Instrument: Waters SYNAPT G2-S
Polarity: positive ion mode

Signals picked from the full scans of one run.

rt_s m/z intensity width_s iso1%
343 190.927 2.3e2 2 -
343 214.912 4.0e2 10 -
345 192.153 2.9e2 2 -
346 317.047 3.4e2 1 -
346 104.001 3.0e2 4 -
346 102.120 2.3e2 4 -
348 141.951 3.7e2 3 -
348 275.047 2.9e2 4 -
348 191.136 4.5e2 5 -
348 261.125 2.4e2 3 -
349 114.084 3.4e2 1 -
349 122.052 2.9e2 1 -
349 195.905 2.3e2 5 -
349 413.269 3.2e2 2 -
349 104.001 3.3e2 2 -
350 316.212 4.0e2 2 -
350 157.076 4.7e2 2 -
350 171.142 3.8e2 8 -
350 100.949 2.7e2 2 -
351 200.140 2.7e2 2 -
351 215.083 2.9e2 2 -
351 133.078 3.1e2 2 -
351 321.128 2.3e2 3 -
352 144.074 4.3e2 4 -
352 225.105 2.7e2 1 -
352 219.050 5.3e2 1 -
352 413.272 2.3e2 2 -
352 293.106 3.2e2 1 -
352 283.172 5.2e2 3 -
352 139.979 4.0e2 2 -
352 191.135 2.9e2 1 -
353 284.292 2.7e2 2 -
353 261.128 2.6e2 4 -
353 193.923 2.4e2 1 -
353 156.035 2.7e2 3 -
353 192.153 3.3e2 2 -
353 235.164 2.4e2 1 -
354 191.138 3.1e2 2 -
354 191.935 2.4e2 2 -
354 116.968 2.7e2 2 -
354 158.089 5.8e2 4 -
354 194.111 4.3e2 6 -
354 215.120 2.6e2 1 -
354 195.906 2.3e2 2 -
355 157.077 3.9e2 2 -
355 102.005 2.6e2 1 -
355 295.086 3.7e2 7 -
355 136.923 3.0e2 1 -
355 281.096 2.6e2 4 -
355 163.033 2.5e2 2 -
356 261.127 2.7e2 2 -
356 199.174 2.4e2 2 -
357 231.116 4.2e2 2 -
357 317.051 2.7e2 1 -
357 230.886 3.2e2 3 -
358 225.104 3.1e2 1 -
358 84.952 5.7e2 5 -
358 429.242 2.5e2 2 -
359 104.001 3.2e2 6 -
359 317.047 3.0e2 1 -
359 114.083 3.4e2 3 -
359 156.035 3.1e2 2 -
359 183.107 3.0e2 2 -
360 413.270 2.7e2 3 -
361 193.923 2.3e2 2 -
362 183.105 2.7e2 3 -
362 191.934 2.4e2 2 -
362 230.883 2.7e2 3 -
363 190.927 3.0e2 5 -
363 302.077 2.7e2 1 -
363 195.907 2.5e2 4 -
363 192.152 2.3e2 5 -
366 139.980 3.5e2 4 -
366 295.084 2.5e2 4 -
366 284.234 2.8e2 2 -
367 157.076 3.4e2 2 -
367 166.951 2.6e2 4 -
367 199.175 2.8e2 2 -
367 151.914 3.0e2 2 -
367 114.083 2.3e2 3 -
368 317.046 2.3e2 5 -
368 191.137 3.9e2 8 -
368 194.111 3.4e2 3 -
368 229.135 3.0e2 2 -
368 149.015 3.3e2 4 -
370 268.906 2.5e2 3 -
370 157.074 2.4e2 2 -
371 158.089 4.3e2 4 -
371 133.078 2.6e2 2 -
371 317.047 2.6e2 5 -
371 281.096 2.4e2 2 -
372 365.157 4.6e2 2 -
372 173.071 4.4e2 2 -
372 192.153 2.6e2 7 -
372 229.099 2.4e2 2 -
373 413.269 2.6e2 5 -
373 118.058 2.5e2 2 -
373 284.233 2.5e2 1 -
373 72.929 5.0e2 2 -
373 137.957 2.4e2 1 -
373 231.115 5.8e2 2 -
373 195.905 2.9e2 2 -
373 429.243 2.4e2 1 -
374 201.104 2.4e2 3 -
375 139.980 3.6e2 10 -
375 191.935 2.4e2 3 -
376 293.106 2.6e2 3 -
376 118.078 2.4e2 2 -
376 191.136 4.4e2 1 -
376 104.001 4.0e2 3 -
376 84.952 4.8e2 3 -
376 214.912 4.8e2 5 -
376 281.097 2.5e2 3 -
377 102.004 3.4e2 4 -
377 284.291 2.3e2 2 -
378 157.076 3.7e2 1 -
378 317.049 2.7e2 2 -
378 191.138 2.6e2 2 -
378 197.122 2.5e2 1 -
379 194.113 4.4e2 1 -
379 245.131 4.4e2 1 -
379 259.111 2.8e2 2 -
379 275.143 2.7e2 2 -
379 261.126 2.6e2 2 -
380 163.032 2.3e2 1 -
380 413.270 3.2e2 1 -
380 183.108 2.5e2 3 -
381 219.050 3.5e2 7 -
383 191.136 4.7e2 6 -
383 293.104 2.5e2 4 -
383 268.907 2.3e2 6 -
384 214.107 3.1e2 2 -
384 100.948 2.8e2 4 -
384 182.955 2.6e2 2 -
384 295.085 4.0e2 3 -
384 183.107 2.7e2 2 -
384 166.951 2.7e2 1 -
385 157.076 2.8e2 5 -
385 281.095 3.2e2 2 -
386 139.980 4.2e2 5 -
386 293.108 2.8e2 4 -
386 171.142 4.6e2 2 -
386 156.035 2.4e2 4 -
387 214.107 2.7e2 2 -
387 149.016 3.4e2 2 -
387 191.135 2.3e2 4 -
387 219.050 3.2e2 3 -
388 216.124 4.1e2 3 -
388 158.089 4.1e2 2 -
388 327.201 2.4e2 2 -
389 284.234 2.6e2 6 -
389 195.905 2.9e2 3 -
389 171.093 3.7e2 1 -
389 281.097 2.4e2 5 -
390 372.232 3.9e2 3 -
390 293.106 2.6e2 1 -
390 192.153 2.6e2 8 -
390 295.089 2.5e2 1 -
390 302.077 2.4e2 4 -
391 199.145 2.6e2 3 -
391 409.186 3.4e2 4 -
391 173.072 5.6e2 5 -
392 257.096 4.1e2 2 -
392 194.111 3.6e2 2 -
392 197.122 2.3e2 3 -
392 413.267 3.3e2 1 -
392 141.951 4.9e2 1 -
392 136.923 2.8e2 8 -
393 230.884 2.9e2 3 -
393 158.090 3.0e2 4 -
393 183.107 3.2e2 2 -
394 219.050 2.9e2 2 -
394 317.047 3.1e2 3 -
394 174.178 4.2e2 4 -
394 231.116 3.5e2 2 -
394 413.270 3.0e2 3 -
394 293.106 3.4e2 2 -
395 200.138 2.7e2 3 -
395 137.957 2.6e2 3 -
395 104.000 4.8e2 1 -
395 268.907 2.4e2 1 -
395 236.194 2.3e2 2 -
396 197.124 2.6e2 1 -
396 163.035 2.5e2 2 -
396 295.086 3.1e2 3 -
397 157.076 3.2e2 2 -
397 302.076 2.6e2 2 -
397 161.088 2.5e2 2 -
397 183.107 3.2e2 4 -
397 231.095 3.5e2 1 -
397 302.080 2.5e2 3 -
398 293.107 3.4e2 5 -
398 156.035 2.4e2 5 -
399 191.137 5.7e2 7 -
399 284.291 2.4e2 5 -
399 281.094 2.4e2 5 -
399 157.996 2.3e2 3 -
399 141.976 2.3e2 4 -
400 219.050 3.2e2 4 -
400 149.016 3.9e2 4 -
